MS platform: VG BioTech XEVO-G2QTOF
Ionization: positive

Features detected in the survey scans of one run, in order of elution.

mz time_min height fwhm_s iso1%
138.995 11.58 2.7e2 17 -
786.470 11.58 2.7e2 3 -
170.985 11.58 1.4e2 22 -
191.958 11.58 1.2e2 10 -
635.444 11.58 1.2e2 7 -
351.191 11.59 2.9e2 15 -
565.139 11.59 2.4e2 9 -
656.514 11.59 1.6e2 6 -
701.559 11.59 1.4e2 7 -
468.780 11.59 1.3e2 8 -
546.397 11.60 3.2e2 3 -
589.426 11.60 3.1e2 8 -
656.538 11.60 3.0e2 6 -
811.541 11.60 2.6e2 4 -
490.796 11.60 2.3e2 15 -
854.585 11.60 2.3e2 13 -
143.125 11.60 2.1e2 19 -
700.548 11.60 1.8e2 8 -
142.960 11.60 1.8e2 8 -
503.352 11.60 1.5e2 5 -
391.276 11.60 1.5e2 5 -
287.887 11.60 1.4e2 9 -
569.485 11.60 1.3e2 5 -
458.329 11.61 3.4e2 4 -
335.202 11.61 3.0e2 4 -
810.563 11.61 2.0e2 3 -
612.504 11.62 1.8e2 7 62
479.833 11.62 1.6e2 3 -
139.960 11.62 1.5e2 8 -
367.182 11.63 3.2e2 10 -
381.169 11.63 2.1e2 15 -
480.426 11.63 1.8e2 6 -
634.448 11.63 1.6e2 10 -
97.969 11.63 1.1e2 11 -
282.906 11.64 1.8e2 10 -
200.995 11.64 1.7e2 23 -
353.198 11.64 1.4e2 2 -
187.128 11.66 3.1e2 7 -
186.980 11.66 2.0e2 33 -
661.419 11.66 1.9e2 5 -
